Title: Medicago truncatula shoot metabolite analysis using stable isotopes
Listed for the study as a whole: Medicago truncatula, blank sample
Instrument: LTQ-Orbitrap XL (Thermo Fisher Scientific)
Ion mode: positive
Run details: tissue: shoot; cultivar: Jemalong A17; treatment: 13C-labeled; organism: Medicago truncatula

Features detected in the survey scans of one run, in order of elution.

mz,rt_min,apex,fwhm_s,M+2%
977.633,35.20,1.5e5,10,-
303.105,35.40,1.5e5,12,-
304.109,35.40,1.4e5,12,-
432.239,35.48,1.9e5,12,-
223.064,35.67,1.7e5,14,-
272.270,35.67,1.2e5,12,-
304.081,35.75,1.5e5,10,-
303.078,35.75,1.4e5,10,-
305.085,35.75,1.3e5,10,-
1115.212,35.84,4.5e5,10,63
1114.209,35.84,4.0e5,10,-
1113.206,35.84,2.7e5,10,-
1112.202,35.84,2.0e5,10,-
123.857,35.84,1.4e5,17,-
228.196,35.96,2.3e5,19,-
123.968,36.00,2.6e5,17,-
123.746,36.00,2.1e5,17,-
1157.761,36.04,3.8e5,19,-
597.346,36.04,1.6e5,29,-
1103.674,36.04,1.2e5,16,-
1158.765,36.08,4.9e5,19,-
1106.684,36.08,4.3e5,14,-
123.968,36.08,3.7e5,9,-
123.857,36.08,3.5e5,12,-
124.080,36.08,3.5e5,14,-
123.745,36.08,3.0e5,9,-
124.191,36.08,3.0e5,14,-
1075.580,36.08,2.8e5,16,28
1156.758,36.08,2.7e5,19,-
123.634,36.08,2.4e5,14,-
1105.680,36.08,2.4e5,14,-
124.303,36.08,2.2e5,14,-
1074.576,36.08,2.2e5,14,-
1155.755,36.08,2.1e5,19,-
1134.686,36.08,2.0e5,31,107
123.523,36.08,1.9e5,14,-
1104.677,36.08,1.8e5,14,-
598.349,36.08,1.8e5,19,-
1154.751,36.08,1.7e5,19,-
1132.679,36.08,1.4e5,19,-
596.844,36.08,1.3e5,29,-
123.411,36.08,1.3e5,14,-
300.217,36.08,1.3e5,14,-
404.320,36.43,1.8e5,44,-
1070.657,36.55,1.3e5,11,94
516.408,36.62,1.3e5,36,-
517.411,36.69,1.5e5,33,-
271.188,36.76,1.6e5,15,-
518.415,36.76,1.3e5,30,-
723.500,36.79,1.7e5,11,-
722.496,36.79,1.5e5,10,-
724.503,36.79,1.5e5,10,38
706.473,36.79,1.4e5,9,-
751.531,36.79,1.2e5,8,-
705.470,36.79,1.2e5,9,-
432.249,36.81,2.8e5,14,-
105.070,36.81,1.5e5,5,-
707.476,36.81,1.3e5,10,37
445.234,36.81,1.2e5,20,-
811.311,36.86,2.1e5,11,13
281.102,36.86,1.8e5,11,-
121.065,36.86,1.4e5,11,-
790.381,36.89,6.0e5,8,12
233.581,36.89,3.5e5,12,-
165.076,36.89,3.3e5,11,-
489.228,36.89,2.8e5,8,-
105.070,36.89,2.7e5,6,-
285.134,36.89,2.7e5,11,-
267.123,36.89,2.2e5,12,-
369.170,36.89,1.9e5,11,-
406.155,36.89,1.8e5,8,-
425.137,36.91,2.2e5,12,7
432.226,36.94,1.5e5,14,-
432.252,36.94,1.5e5,13,-
258.280,37.12,1.2e5,11,-
549.080,37.39,1.6e5,12,22
1199.708,37.43,4.9e5,14,-
1198.705,37.43,3.6e5,14,-
1197.701,37.43,2.3e5,14,-
1247.776,37.43,1.3e5,14,99
1196.698,37.43,1.3e5,14,-
392.265,37.46,1.4e5,16,-
432.239,37.66,4.4e5,13,-
387.181,37.66,1.8e5,13,-
304.300,37.69,2.4e5,9,-
964.639,37.95,3.6e5,13,-
965.643,37.95,3.5e5,13,69
963.636,37.95,3.2e5,13,-
962.633,37.95,2.6e5,13,-
961.629,37.95,1.7e5,13,-
960.626,37.95,1.2e5,13,-
497.349,38.13,2.5e5,11,-
498.352,38.13,1.6e5,11,-
496.345,38.17,2.7e5,11,-
495.342,38.17,2.5e5,11,-
494.339,38.17,1.7e5,11,-
332.104,38.28,3.5e5,11,-
331.100,38.28,3.3e5,11,-
330.097,38.28,2.8e5,11,-
333.107,38.28,2.6e5,11,-
